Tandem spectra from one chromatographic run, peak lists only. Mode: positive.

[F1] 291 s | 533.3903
353.1869 ... 5637
311.2002 ... 5453
308.1605 ... 5816
302.2145 ... 5274
288.1978 ... 10000
282.1380 ... 4000
277.2558 ... 4545
270.1747 ... 4726
255.1921 ... 4182
245.1414 ... 4000
207.1509 ... 6000
182.1661 ... 4000
155.1372 ... 4000
153.1273 ... 9090
137.1463 ... 4545
137.0269 ... 6910
131.0938 ... 5090
96.0919 ... 6726

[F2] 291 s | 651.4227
323.1987 ... 377
293.1265 ... 845
275.1200 ... 367
257.1101 ... 928
239.0952 ... 817
217.9667 ... 367
189.1515 ... 1074
172.1396 ... 523
171.1385 ... 10000
171.0696 ... 900
154.1334 ... 1433
153.1295 ... 8716
153.0584 ... 450
147.0682 ... 551
136.1256 ... 909
135.1201 ... 1653
129.0538 ... 560
111.0485 ... 698

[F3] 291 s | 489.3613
487.4547 ... 2193
438.2033 ... 2281
437.1865 ... 4651
419.1768 ... 10000
401.1635 ... 8598
383.1528 ... 2281
294.2017 ... 1842
288.1978 ... 2281
249.1194 ... 2018
238.1170 ... 1842
237.1737 ... 1842
237.1050 ... 2193
223.0873 ... 2807
216.1731 ... 2281
175.0705 ... 3246
171.1542 ... 2193
167.0020 ... 2193
135.1161 ... 2018

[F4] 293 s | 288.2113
286.1841 ... 9731
214.0888 ... 179
202.0859 ... 819
201.0806 ... 458
200.0754 ... 680
189.0793 ... 475
188.0710 ... 3548
187.0596 ... 1880
186.0568 ... 10000
176.0697 ... 1173
175.0659 ... 6934
174.0581 ... 356
172.0789 ... 213
159.0714 ... 259
147.0681 ... 1251
146.0623 ... 1337
133.0530 ... 146
132.0444 ... 160

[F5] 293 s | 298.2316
296.2004 ... 4262
212.1047 ... 1091
211.0991 ... 1040
200.1072 ... 1376
199.0996 ... 1259
198.0878 ... 1057
196.0746 ... 1275
186.0908 ... 3122
185.0849 ... 3960
184.0803 ... 7481
174.0652 ... 1208
173.0831 ... 1443
172.0782 ... 8878
168.0830 ... 1108
160.0779 ... 1930
159.0721 ... 10000
158.0634 ... 1511
92.0616 ... 722

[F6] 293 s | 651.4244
342.2766 ... 317
314.2100 ... 340
275.1109 ... 385
257.0983 ... 453
239.0939 ... 423
189.1462 ... 748
172.1414 ... 310
171.1398 ... 7642
171.0670 ... 703
154.1313 ... 1444
153.1281 ... 10000
135.1195 ... 1428
129.0539 ... 401
115.0789 ... 333
107.0835 ... 446
97.0692 ... 393
95.0490 ... 363
85.0309 ... 484

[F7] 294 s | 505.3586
433.1881 ... 786
427.1467 ... 860
387.3859 ... 590
379.1379 ... 762
323.2564 ... 639
314.2100 ... 639
295.0226 ... 663
289.1511 ... 860
288.1981 ... 712
171.1421 ... 5259
155.1374 ... 590
154.1327 ... 884
153.1305 ... 10000
136.1258 ... 1057
135.1175 ... 2900
133.1012 ... 516
109.1073 ... 836
85.0279 ... 884

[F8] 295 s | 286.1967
214.0871 ... 257
202.0868 ... 523
201.0783 ... 712
200.0736 ... 767
198.0885 ... 138
189.0802 ... 251
188.0723 ... 1927
187.0597 ... 979
186.0570 ... 10000
184.0755 ... 165
176.0686 ... 326
175.0645 ... 3809
174.0568 ... 479
172.0791 ... 156
147.0692 ... 717
146.0607 ... 1073

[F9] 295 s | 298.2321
296.2010 ... 2357
211.1083 ... 1351
210.0945 ... 709
198.0945 ... 873
188.0626 ... 544
186.0880 ... 2586
185.0836 ... 7181
184.0785 ... 7265
183.0691 ... 791
173.0842 ... 1318
172.0786 ... 7955
168.0805 ... 2077
160.0757 ... 3081
159.0694 ... 10000
158.0580 ... 1681
146.0559 ... 1318
145.0495 ... 577
105.0379 ... 610

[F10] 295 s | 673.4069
528.3366 ... 981
527.3168 ... 2915
504.2338 ... 1035
503.2487 ... 3105
392.1667 ... 790
382.2618 ... 2507
381.2610 ... 10000
373.1538 ... 1307
357.2026 ... 1389
333.1200 ... 1499
329.1264 ... 927
315.1055 ... 4905
286.1792 ... 817
282.3517 ... 1090
253.0681 ... 1035
211.1275 ... 1254
168.0330 ... 1008
158.9951 ... 735

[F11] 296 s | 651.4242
341.2634 ... 311
293.1273 ... 399
275.1098 ... 558
257.1128 ... 364
239.0941 ... 751
213.0790 ... 476
211.1000 ... 329
189.1518 ... 599
172.1445 ... 423
171.1400 ... 8149
171.0627 ... 1256
154.1314 ... 511
153.1281 ... 10000
153.0558 ... 593
136.1194 ... 388
135.1183 ... 3159
129.0598 ... 352
111.1202 ... 734

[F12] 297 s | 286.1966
214.0900 ... 374
203.0871 ... 135
202.0888 ... 819
201.0814 ... 380
200.0718 ... 558
189.0778 ... 336
188.0722 ... 1762
187.0610 ... 1126
186.0568 ... 10000
184.0773 ... 129
176.0673 ... 472
175.0639 ... 3867
174.0584 ... 645
147.0704 ... 438
146.0605 ... 842
133.0524 ... 131
132.0454 ... 135
130.0667 ... 146

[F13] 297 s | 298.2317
296.2003 ... 3032
226.1151 ... 524
214.1253 ... 455
211.0980 ... 751
210.0958 ... 2994
199.1011 ... 613
198.0897 ... 2460
196.0741 ... 662
186.0922 ... 1927
185.0831 ... 7528
184.0770 ... 10000
183.0724 ... 761
173.0842 ... 1126
172.0771 ... 5789
168.0816 ... 1275
160.0743 ... 840
159.0680 ... 6974
146.0646 ... 474

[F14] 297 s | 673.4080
671.4312 ... 431
670.4219 ... 999
537.2060 ... 443
528.3160 ... 1112
527.3167 ... 1975
504.2625 ... 840
503.2465 ... 3156
382.2630 ... 2656
381.2589 ... 10000
357.1857 ... 897
333.1219 ... 1181
316.1180 ... 1022
315.1051 ... 7539
263.1095 ... 556
245.0343 ... 431
211.1314 ... 2089
169.0488 ... 988
111.0463 ... 431

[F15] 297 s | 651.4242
293.1271 ... 395
275.1148 ... 979
257.1045 ... 617
239.0936 ... 643
201.0757 ... 357
189.1498 ... 1322
172.1425 ... 854
171.1400 ... 8442
171.0663 ... 404
154.1317 ... 1721
153.1295 ... 10000
153.0558 ... 599
147.0690 ... 390
135.1184 ... 2294
129.0569 ... 637
111.0465 ... 646
107.0873 ... 326
95.0876 ... 362

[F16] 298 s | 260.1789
258.1736 ... 862
257.3038 ... 1293
202.0814 ... 1529
200.1049 ... 1333
199.0934 ... 941
189.0780 ... 1059
188.0714 ... 1137
187.0588 ... 1020
186.0968 ... 1255
177.0662 ... 823
176.0668 ... 3215
175.0638 ... 10000
174.0597 ... 980
158.0642 ... 823
147.0691 ... 1765

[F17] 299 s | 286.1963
230.1227 ... 132
214.0885 ... 211
202.0870 ... 580
201.0791 ... 537
200.0708 ... 551
189.0819 ... 389
188.0725 ... 1738
187.0606 ... 997
186.0578 ... 10000
184.0771 ... 127
176.0702 ... 372
175.0643 ... 3574
174.0570 ... 627
173.0859 ... 169
162.0621 ... 220
159.0694 ... 227
147.0711 ... 446
146.0602 ... 1066

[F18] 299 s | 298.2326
296.2078 ... 924
228.1389 ... 306
214.1257 ... 311
211.1049 ... 306
210.0916 ... 382
200.1076 ... 367
199.0976 ... 442
198.0937 ... 693
186.0912 ... 1958
185.0853 ... 6520
184.0782 ... 10000
173.0826 ... 1421
172.0784 ... 5873
171.0625 ... 286
168.0800 ... 1231
160.0745 ... 668
159.0701 ... 9811
145.0574 ... 296

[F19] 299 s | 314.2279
312.2294 ... 6085
240.1406 ... 1859
199.0952 ... 1264
198.0927 ... 1364
189.0800 ... 1859
188.0724 ... 7986
186.0868 ... 1178
184.0742 ... 2913
183.0712 ... 1549
176.0687 ... 2703
175.0641 ... 10000
174.0581 ... 3160
172.0779 ... 3619
162.0555 ... 1735
160.0751 ... 1488
159.0707 ... 5007
158.0614 ... 1797
146.0614 ... 4352

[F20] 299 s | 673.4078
653.2872 ... 729
530.3957 ... 672
527.3154 ... 3417
504.2388 ... 921
503.2460 ... 4070
495.8923 ... 595
441.0768 ... 576
382.2654 ... 2091
381.2641 ... 10000
362.1796 ... 576
357.1877 ... 691
342.6772 ... 959
333.1174 ... 1708
316.1098 ... 3109
315.1056 ... 7599
269.1022 ... 614
211.1323 ... 2628
201.0140 ... 787

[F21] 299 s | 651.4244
293.1220 ... 737
275.1142 ... 555
239.0888 ... 567
201.0713 ... 493
189.1491 ... 1274
172.1428 ... 906
171.1397 ... 7627
171.0665 ... 470
154.1347 ... 1048
153.1293 ... 10000
153.0563 ... 787
135.1191 ... 1841
129.0570 ... 889
125.0996 ... 561
109.1025 ... 397
97.0648 ... 567
95.0514 ... 448
85.0337 ... 527

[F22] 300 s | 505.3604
401.1549 ... 498
326.0928 ... 514
270.2326 ... 546
261.1010 ... 530
227.2190 ... 690
172.1396 ... 1172
171.1420 ... 4702
153.1289 ... 10000
136.1283 ... 674
135.1173 ... 2231
129.0874 ... 546
119.0856 ... 530
115.0787 ... 482
111.1203 ... 899
109.1049 ... 706
97.0691 ... 706
93.0693 ... 562
81.0692 ... 546

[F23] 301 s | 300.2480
298.2179 ... 10000
214.1222 ... 116
199.0967 ... 214
198.0913 ... 523
186.0906 ... 739
185.0833 ... 2429
184.0766 ... 3166
174.0905 ... 278
173.0815 ... 1029
172.0770 ... 2667
168.0816 ... 356
161.0800 ... 106
160.0726 ... 1263
159.0695 ... 4949
158.0629 ... 231
146.0589 ... 155
145.0518 ... 157

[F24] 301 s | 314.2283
312.2313 ... 7181
199.0967 ... 998
198.0927 ... 2711
189.0747 ... 1646
188.0703 ... 5771
186.0839 ... 1284
184.0778 ... 1346
176.0702 ... 1670
175.0647 ... 10000
174.0553 ... 2506
173.0785 ... 1172
172.0786 ... 2019
162.0586 ... 960
160.0755 ... 1272
159.0695 ... 5729
158.0623 ... 667
147.0701 ... 1278
146.0627 ... 2768

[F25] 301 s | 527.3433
525.3245 ... 956
391.1577 ... 956
382.2787 ... 1306
381.2637 ... 6051
366.2176 ... 892
358.1959 ... 1593
357.1923 ... 6498
301.1404 ... 1274
252.1564 ... 796
250.1564 ... 1051
229.1444 ... 860
212.1287 ... 796
211.1326 ... 10000
187.0561 ... 1433
184.0634 ... 796
183.1738 ... 1115
169.0442 ... 1242
137.1312 ... 860

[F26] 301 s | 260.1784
258.1570 ... 912
245.1412 ... 741
222.1266 ... 599
201.0770 ... 599
200.0802 ... 542
189.0734 ... 655
188.0761 ... 1254
187.0629 ... 912
186.0638 ... 1140
177.0748 ... 769
176.0669 ... 1340
175.0650 ... 10000
162.0558 ... 1368
147.0693 ... 2650
146.0612 ... 542

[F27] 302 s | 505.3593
503.3572 ... 451
435.1926 ... 369
433.2003 ... 684
339.1345 ... 397
332.0818 ... 369
190.0345 ... 465
172.1394 ... 698
171.1388 ... 6621
154.1338 ... 780
153.1299 ... 10000
135.1196 ... 3721
125.1280 ... 383
107.0793 ... 424
97.0627 ... 383
96.0856 ... 451
95.0948 ... 369
83.0877 ... 328
76.0232 ... 410

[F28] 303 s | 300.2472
298.2180 ... 10000
214.1254 ... 222
200.1006 ... 105
198.0918 ... 427
187.0912 ... 155
186.0930 ... 790
185.0837 ... 1762
184.0769 ... 3437
175.0661 ... 241
174.0807 ... 320
173.0786 ... 685
172.0778 ... 2182
171.0624 ... 105
168.0812 ... 499
160.0722 ... 953
159.0698 ... 4621
158.0578 ... 110

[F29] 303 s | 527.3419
508.4179 ... 665
504.9315 ... 706
404.2242 ... 625
399.3055 ... 545
383.2687 ... 968
381.2597 ... 7519
358.1863 ... 1250
357.1893 ... 10000
335.0971 ... 605
316.1557 ... 746
310.2112 ... 605
263.0406 ... 927
245.0415 ... 524
243.1494 ... 645
212.1377 ... 645
211.1295 ... 5908
169.0479 ... 927
161.1402 ... 625

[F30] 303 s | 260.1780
258.1472 ... 2905
198.1055 ... 726
190.0785 ... 899
189.0868 ... 657
188.0701 ... 3494
187.0502 ... 1038
186.0510 ... 2837
176.0701 ... 830
175.0632 ... 10000
174.0598 ... 934
168.0910 ... 692
156.0514 ... 692
151.0363 ... 969
147.0764 ... 1798
146.0724 ... 830
145.1034 ... 1003

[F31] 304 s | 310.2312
224.1107 ... 766
214.0900 ... 786
210.0952 ... 864
200.0712 ... 1376
198.0902 ... 1120
188.0726 ... 2338
186.0907 ... 2437
185.0898 ... 746
184.0752 ... 2260
183.0731 ... 982
175.0628 ... 3713
174.0598 ... 982
173.0815 ... 2220
172.0809 ... 10000
160.0740 ... 1218
159.0712 ... 8525
147.0601 ... 884
144.0451 ... 727

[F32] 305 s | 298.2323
228.1516 ... 197
212.1079 ... 498
200.1102 ... 305
199.1019 ... 229
198.0926 ... 849
187.0912 ... 262
186.0899 ... 2255
185.0853 ... 7258
184.0773 ... 10000
183.0702 ... 193
173.0844 ... 1082
172.0764 ... 4242
169.0839 ... 184
168.0832 ... 1131
160.0729 ... 672
159.0693 ... 6757
145.0572 ... 161
117.0561 ... 157

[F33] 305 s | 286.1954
230.0259 ... 282
214.0892 ... 476
202.0879 ... 1176
201.0814 ... 494
200.0764 ... 1252
189.0804 ... 482
188.0731 ... 1846
187.0575 ... 757
186.0561 ... 10000
185.0851 ... 257
176.0702 ... 350
175.0639 ... 6261
174.0525 ... 607
172.0808 ... 294
158.0642 ... 332
147.0695 ... 419
146.0606 ... 1795
132.0441 ... 313

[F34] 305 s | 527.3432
510.3884 ... 850
383.2653 ... 654
382.2676 ... 3072
381.2594 ... 8673
358.1943 ... 1744
357.1869 ... 8387
322.2364 ... 632
298.2162 ... 741
281.3031 ... 915
277.0432 ... 610
245.0868 ... 741
217.0452 ... 632
213.1321 ... 784
211.1320 ... 10000
202.1086 ... 610
191.0286 ... 676
187.0536 ... 610
169.0480 ... 676

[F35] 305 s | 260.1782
258.1633 ... 895
214.1626 ... 709
188.0714 ... 2723
187.0588 ... 858
186.0576 ... 1418
184.8424 ... 895
176.0706 ... 821
175.0651 ... 10000
172.0724 ... 1231
161.0430 ... 746
147.0708 ... 1492
146.1262 ... 1269
146.0596 ... 1306

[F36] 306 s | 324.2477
246.0401 ... 1214
224.1068 ... 1607
210.0825 ... 1082
199.0964 ... 1738
198.0903 ... 6657
185.0824 ... 3082
184.0762 ... 5149
183.0716 ... 3608
182.1056 ... 1115
178.0370 ... 1607
173.0839 ... 1443
172.0775 ... 10000
171.0122 ... 984
161.0754 ... 1476
160.0739 ... 3050
159.0686 ... 6396
132.0807 ... 1049
98.9873 ... 984

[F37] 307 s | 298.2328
228.1412 ... 386
200.1074 ... 172
199.1003 ... 313
198.0927 ... 1084
187.0941 ... 202
186.0896 ... 1481
185.0838 ... 6669
184.0777 ... 10000
174.0886 ... 218
173.0841 ... 1294
172.0780 ... 6397
170.0607 ... 191
169.0863 ... 181
168.0822 ... 2257
160.0740 ... 823
159.0703 ... 8768
158.0615 ... 357
130.0638 ... 231

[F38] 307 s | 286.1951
214.0943 ... 831
206.0996 ... 279
202.0947 ... 711
201.0769 ... 1174
200.0788 ... 655
189.0805 ... 1086
188.9205 ... 288
188.0731 ... 4104
187.0585 ... 1110
186.0587 ... 10000
184.0817 ... 335
177.0665 ... 279
176.0700 ... 1238
175.0652 ... 6826
174.0573 ... 998
147.0708 ... 1054
146.0623 ... 1708
133.0469 ... 359

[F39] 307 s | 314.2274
312.1993 ... 1625
263.1132 ... 1486
245.1061 ... 1192
200.0836 ... 821
189.0818 ... 789
188.0729 ... 5820
187.0615 ... 975
186.0623 ... 2925
185.0768 ... 836
184.0809 ... 1146
176.0702 ... 1362
175.0635 ... 10000
174.0571 ... 1734
172.0759 ... 2941
162.0578 ... 1207
159.0703 ... 3886
146.0621 ... 2136
134.0613 ... 712

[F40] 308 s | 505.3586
338.2199 ... 267
301.0964 ... 267
274.8625 ... 282
172.1448 ... 304
171.1404 ... 4929
155.1272 ... 260
154.1334 ... 1106
153.1291 ... 10000
136.1227 ... 446
135.1185 ... 3430
115.0787 ... 386
111.1203 ... 646
111.0771 ... 260
109.1023 ... 312
107.0875 ... 854
97.0655 ... 512
93.0736 ... 512
79.0594 ... 341

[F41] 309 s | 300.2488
298.2199 ... 10000
242.1577 ... 250
214.1220 ... 261
198.0946 ... 412
186.0900 ... 1057
185.0833 ... 1914
184.0777 ... 2707
175.0648 ... 424
173.0860 ... 1672
172.0794 ... 5875
168.0836 ... 449
160.0759 ... 1580
159.0709 ... 9252

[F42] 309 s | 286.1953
284.3351 ... 737
228.0977 ... 340
214.0867 ... 588
202.0859 ... 1160
201.0801 ... 903
200.0744 ... 704
195.0590 ... 290
189.0789 ... 1011
188.0733 ... 3422
187.0605 ... 1110
186.0561 ... 10000
184.0716 ... 439
176.0708 ... 795
175.0646 ... 5128
174.0579 ... 903
161.0439 ... 431
147.0685 ... 837
146.0610 ... 1474

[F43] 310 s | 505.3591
381.1645 ... 169
291.2292 ... 169
190.1536 ... 178
190.0354 ... 426
175.0857 ... 225
172.1419 ... 394
171.1411 ... 3645
154.1324 ... 1294
153.1307 ... 10000
135.1181 ... 2869
111.1124 ... 591
109.0999 ... 206
107.0846 ... 352
97.0620 ... 319
95.0879 ... 487
93.0690 ... 183
84.0962 ... 178
83.0898 ... 178

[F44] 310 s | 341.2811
322.2152 ... 1904
260.1347 ... 1534
238.1277 ... 1693
214.0891 ... 2539
199.0944 ... 2010
196.0806 ... 2698
186.0592 ... 2275
185.0774 ... 2751
184.0729 ... 5449
183.0665 ... 2646
173.0781 ... 2063
172.0802 ... 5610
171.0131 ... 2222
165.1054 ... 1799
160.0714 ... 2275
159.0694 ... 10000
148.0518 ... 1693
145.0503 ... 1799

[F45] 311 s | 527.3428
434.2632 ... 349
415.2301 ... 307
382.2660 ... 1387
381.2619 ... 10000
359.2054 ... 571
358.1986 ... 1439
357.1906 ... 7686
308.1832 ... 423
287.1171 ... 593
247.0516 ... 328
246.1207 ... 349
245.1118 ... 317
212.1292 ... 889
211.1311 ... 7768
187.0558 ... 974
172.0813 ... 349
169.0526 ... 1016
146.9908 ... 296

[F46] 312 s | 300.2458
298.2188 ... 10000
261.1425 ... 741
226.0965 ... 847
202.0547 ... 1005
200.0821 ... 926
188.0719 ... 1084
186.0894 ... 1454
185.0813 ... 1587
184.0755 ... 3413
175.0662 ... 2142
174.0902 ... 873
173.0805 ... 767
172.0798 ... 4073
160.0743 ... 1560
159.0681 ... 4391
146.0573 ... 688
145.0576 ... 794
114.9627 ... 741

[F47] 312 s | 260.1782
258.1576 ... 1737
202.0910 ... 820
200.0664 ... 787
189.0784 ... 623
188.0691 ... 2196
186.0494 ... 1016
176.0673 ... 853
175.0647 ... 10000
162.0642 ... 721
147.0744 ... 885
146.0629 ... 3016
130.0644 ... 820

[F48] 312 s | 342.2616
340.2300 ... 8096
324.2124 ... 2325
296.2921 ... 8521
294.1911 ... 2817
280.1718 ... 2606
244.1349 ... 2394
238.1265 ... 2394
222.0891 ... 2394
199.0936 ... 3169
198.0869 ... 2325
176.0673 ... 2958
175.0623 ... 7325
173.0804 ... 3309
172.0727 ... 10000
160.0743 ... 5424
159.0700 ... 9441
146.0650 ... 2183
69.0712 ... 2183

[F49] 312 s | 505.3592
497.0290 ... 208
280.1185 ... 189
189.1535 ... 218
172.1441 ... 354
171.1407 ... 3005
154.1304 ... 1289
153.1291 ... 10000
136.1243 ... 257
135.1179 ... 2520
111.1211 ... 630
109.1048 ... 238
107.0880 ... 523
97.0663 ... 238
95.0888 ... 242
93.0699 ... 490
85.0654 ... 218
83.0893 ... 465
81.0705 ... 276

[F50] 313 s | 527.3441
491.2184 ... 733
453.8030 ... 613
389.4196 ... 563
383.2683 ... 767
382.2751 ... 1022
381.2647 ... 8656
358.1956 ... 2114
357.1902 ... 8095
305.1351 ... 563
291.2349 ... 597
271.1234 ... 545
247.2011 ... 545
245.0312 ... 750
242.1662 ... 597
212.1342 ... 1482
211.1329 ... 10000
195.8956 ... 682
187.0574 ... 597

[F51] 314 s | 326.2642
324.2315 ... 10000
249.0686 ... 309
238.1199 ... 482
225.1138 ... 409
212.1087 ... 436
210.0752 ... 309
199.0974 ... 373
198.0927 ... 2481
186.0889 ... 727
185.0806 ... 1227
184.0739 ... 1790
183.0707 ... 836
174.0883 ... 454
173.0846 ... 1128
172.0767 ... 5156
160.0742 ... 1918
159.0685 ... 3291
146.0414 ... 318

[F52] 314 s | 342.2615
340.2247 ... 10000
324.2302 ... 2298
296.2975 ... 2776
244.1341 ... 2488
228.1322 ... 2298
200.1109 ... 2729
199.0981 ... 2345
198.0917 ... 2106
196.0839 ... 2153
188.0713 ... 2249
184.0764 ... 2631
183.0615 ... 1914
176.0752 ... 1675
175.0637 ... 1723
172.0767 ... 6845
162.0556 ... 4164
160.0738 ... 3015
159.0704 ... 7608

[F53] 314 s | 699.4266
589.3278 ... 826
554.3333 ... 740
553.3433 ... 2450
504.2477 ... 855
503.2365 ... 3220
409.2872 ... 2678
407.2762 ... 4272
389.2687 ... 855
382.2084 ... 940
333.1237 ... 826
316.1035 ... 1596
315.1044 ... 10000
313.1253 ... 798
311.1546 ... 911
271.0422 ... 1168
266.1403 ... 855
211.1352 ... 2421
187.0587 ... 712

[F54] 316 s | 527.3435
451.7020 ... 608
382.2640 ... 1957
381.2625 ... 10000
358.1947 ... 945
357.1890 ... 5103
353.2830 ... 540
327.2964 ... 472
275.9627 ... 540
272.1431 ... 459
269.1964 ... 445
250.1770 ... 594
224.0214 ... 459
212.1298 ... 1053
211.1346 ... 8694
187.0592 ... 675
184.0810 ... 513
169.0460 ... 945
71.0450 ... 486

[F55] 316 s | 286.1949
284.3347 ... 1979
284.2009 ... 477
247.1416 ... 404
202.0930 ... 1077
200.0763 ... 912
189.0820 ... 404
188.0720 ... 1575
187.0567 ... 995
186.0580 ... 10000
184.0810 ... 591
176.0679 ... 1275
175.0648 ... 3876
174.0583 ... 497
147.0640 ... 984
146.0616 ... 1461
132.0444 ... 414
130.0670 ... 321
103.0552 ... 321

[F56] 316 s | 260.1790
258.1536 ... 1348
203.0979 ... 1236
202.0818 ... 1854
188.0718 ... 3203
176.0587 ... 1067
175.0631 ... 10000
174.0517 ... 2304
162.0560 ... 1236
159.0678 ... 2473
147.0700 ... 1967
146.0649 ... 1517
144.0842 ... 1517
130.0742 ... 1685

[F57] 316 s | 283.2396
247.1416 ... 1992
233.0788 ... 916
203.0979 ... 996
199.1058 ... 1075
197.0754 ... 1315
188.0718 ... 3027
186.0585 ... 10000
175.0630 ... 1475
174.1442 ... 996
174.0545 ... 1593
172.0812 ... 1075
161.0434 ... 1315
159.0919 ... 1075
150.0278 ... 996
149.0223 ... 1155
147.0619 ... 1554
146.0694 ... 2549
105.0708 ... 837

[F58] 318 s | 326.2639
324.2340 ... 10000
238.1276 ... 473
214.1244 ... 540
200.1103 ... 581
199.0980 ... 900
198.0939 ... 4132
186.0930 ... 756
185.0890 ... 612
184.0767 ... 2929
183.0700 ... 1024
182.0935 ... 324
175.0646 ... 422
173.0817 ... 2028
172.0789 ... 7518
170.0594 ... 293
168.0785 ... 365
160.0774 ... 988
159.0701 ... 4776

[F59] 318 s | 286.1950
284.3351 ... 4274
256.1407 ... 608
247.1423 ... 490
225.1874 ... 507
202.0882 ... 1504
201.0815 ... 1098
200.0719 ... 1605
199.0764 ... 473
188.0705 ... 1756
187.0651 ... 710
186.0562 ... 10000
176.0708 ... 997
175.0651 ... 4139
174.0675 ... 490
147.0667 ... 541
146.0597 ... 2500
133.0574 ... 575
102.0937 ... 456

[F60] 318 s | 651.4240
649.4490 ... 801
408.0818 ... 594
375.2640 ... 491
326.2403 ... 2325
275.1146 ... 1576
257.0956 ... 594
249.1202 ... 594
239.1024 ... 982
189.1490 ... 956
185.1467 ... 517
171.1413 ... 5039
153.1286 ... 10000
147.0607 ... 646
139.0342 ... 827
135.1144 ... 878
129.0589 ... 750
111.0468 ... 723
107.0798 ... 878

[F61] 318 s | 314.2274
312.2140 ... 5115
272.1964 ... 2500
263.1238 ... 5465
245.1101 ... 8023
227.0967 ... 3721
221.1028 ... 3081
203.0935 ... 3198
200.0792 ... 3488
189.0775 ... 2848
188.0709 ... 2965
187.0620 ... 3313
185.0873 ... 2267
176.0704 ... 3954
175.0634 ... 10000
174.0570 ... 2442
146.0634 ... 3313
142.9698 ... 2210
133.0574 ... 2092

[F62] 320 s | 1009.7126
360.2835 ... 305
359.2821 ... 1158
341.2705 ... 1348
294.1222 ... 241
293.1237 ... 1172
275.1148 ... 419
257.1015 ... 450
239.0932 ... 298
190.1533 ... 312
189.1504 ... 2981
172.1440 ... 782
171.1400 ... 10000
154.1326 ... 410
153.1295 ... 5400
147.0647 ... 235
135.1192 ... 1089
129.0560 ... 359
111.0461 ... 440

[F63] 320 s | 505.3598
189.1553 ... 174
172.1433 ... 624
171.1402 ... 3132
163.1537 ... 115
154.1331 ... 937
153.1296 ... 10000
136.1214 ... 188
135.1194 ... 2222
111.1138 ... 152
111.0851 ... 289
109.1068 ... 213
107.0878 ... 426
97.0672 ... 543
95.0855 ... 301
93.0699 ... 475
85.0633 ... 159
83.0880 ... 117
69.0713 ... 135

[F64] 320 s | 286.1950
284.3331 ... 2404
247.1422 ... 790
230.1789 ... 484
229.1357 ... 645
214.0890 ... 1097
202.0906 ... 1064
200.0700 ... 855
198.0934 ... 564
188.0729 ... 3114
186.0566 ... 10000
185.0773 ... 516
176.0676 ... 1452
175.0661 ... 9049
174.0569 ... 790
147.0703 ... 1339
146.0638 ... 1694
143.0307 ... 629
132.0802 ... 855

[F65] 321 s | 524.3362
446.2468 ... 1079
437.2445 ... 743
381.2632 ... 10000
357.1920 ... 8608
347.1290 ... 815
305.1032 ... 839
289.1408 ... 767
281.1182 ... 911
263.0436 ... 1775
245.0325 ... 1343
229.1357 ... 1175
211.1343 ... 7578
171.1464 ... 1367
169.0459 ... 863
153.1329 ... 2781
111.1168 ... 839
109.1008 ... 911
107.0864 ... 767

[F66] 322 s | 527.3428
525.3437 ... 648
409.1674 ... 590
382.2776 ... 838
381.2617 ... 10000
358.1862 ... 1448
357.1898 ... 6401
330.1108 ... 590
328.2143 ... 686
270.2013 ... 514
253.1396 ... 629
252.1366 ... 514
250.1568 ... 686
242.1569 ... 533
241.1463 ... 590
211.1337 ... 6915
183.1051 ... 762
181.0839 ... 553
169.0498 ... 934

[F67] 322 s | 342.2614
324.2296 ... 1686
323.1989 ... 1385
282.1703 ... 1746
259.1685 ... 1506
245.1716 ... 1445
244.1414 ... 3072
214.1258 ... 1325
202.0890 ... 1445
200.1083 ... 2589
188.0805 ... 1686
186.0928 ... 3614
175.0649 ... 2288
173.0711 ... 2048
172.0815 ... 10000
162.0615 ... 3072
159.0676 ... 5359
158.0645 ... 1746
135.1162 ... 1988

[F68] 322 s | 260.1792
202.0886 ... 1208
189.0696 ... 793
188.0730 ... 2945
187.0592 ... 1510
176.0715 ... 1849
175.0645 ... 10000
172.0767 ... 1283
162.0560 ... 1019
147.0649 ... 1397
146.0605 ... 868
143.0761 ... 1208
87.0854 ... 830

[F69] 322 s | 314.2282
312.2289 ... 5041
225.0434 ... 914
202.0884 ... 2382
199.0665 ... 1329
198.0909 ... 1163
189.0816 ... 2687
188.0733 ... 2577
186.0575 ... 3130
184.0807 ... 1634
176.0717 ... 1662
175.0642 ... 10000
174.0624 ... 1551
160.0751 ... 1108
159.0692 ... 1468
147.0665 ... 1358
146.0609 ... 1385
140.9872 ... 1080
129.0658 ... 1385

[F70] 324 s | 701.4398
699.2767 ... 1059
555.3471 ... 3518
503.2437 ... 1620
410.2929 ... 2585
409.2883 ... 8004
386.1439 ... 935
333.1129 ... 2056
321.1504 ... 1090
315.1087 ... 10000
258.1019 ... 1090
239.1505 ... 1152
211.1284 ... 2430
203.0339 ... 935
200.9956 ... 1370
169.0481 ... 1837
151.1224 ... 1059
135.1159 ... 935
99.0444 ... 1059

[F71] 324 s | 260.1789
258.3170 ... 1545
258.1505 ... 1545
221.1302 ... 1015
188.0782 ... 1739
186.0524 ... 1788
176.0708 ... 2706
175.0621 ... 10000
174.0513 ... 1401
163.0634 ... 1208
162.0638 ... 1111
147.0707 ... 4059
146.0569 ... 3672

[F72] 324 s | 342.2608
340.3092 ... 3616
296.2931 ... 3616
254.1524 ... 5301
244.1314 ... 6264
198.0935 ... 6264
188.0741 ... 5784
187.0937 ... 6024
186.0870 ... 3736
184.0893 ... 3976
175.0658 ... 10000
173.0856 ... 4939
172.0805 ... 5784
171.0623 ... 4337
162.0557 ... 4821
159.0708 ... 8797
158.0642 ... 6988
153.1428 ... 4097
132.0514 ... 5183

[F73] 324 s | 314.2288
296.3340 ... 1350
272.2161 ... 1095
226.0672 ... 1095
212.0690 ... 1059
199.0640 ... 1898
190.0960 ... 1059
189.0740 ... 1169
188.0735 ... 3723
186.0597 ... 2373
184.0869 ... 2264
175.0621 ... 10000
170.1013 ... 1752
160.0739 ... 1971
159.0610 ... 1278
147.0653 ... 1862
146.0569 ... 1022
132.0441 ... 1059
70.9374 ... 1059

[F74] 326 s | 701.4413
556.3359 ... 864
555.3438 ... 5817
531.2767 ... 895
503.2400 ... 3595
410.2934 ... 1204
409.2895 ... 10000
386.2942 ... 540
385.2175 ... 695
357.1903 ... 618
334.1175 ... 540
333.1154 ... 1714
316.1051 ... 1003
315.1056 ... 8428
245.0268 ... 602
239.1604 ... 602
211.1320 ... 2778
187.0561 ... 834
169.0446 ... 2114

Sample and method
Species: Pseudomonas aeruginosa
MS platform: microTOF LC
Study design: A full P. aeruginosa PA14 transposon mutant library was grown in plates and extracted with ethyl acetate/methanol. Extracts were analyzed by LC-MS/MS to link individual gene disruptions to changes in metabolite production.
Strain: PA14
Extract: ethyl acetate/methanol
Genotype: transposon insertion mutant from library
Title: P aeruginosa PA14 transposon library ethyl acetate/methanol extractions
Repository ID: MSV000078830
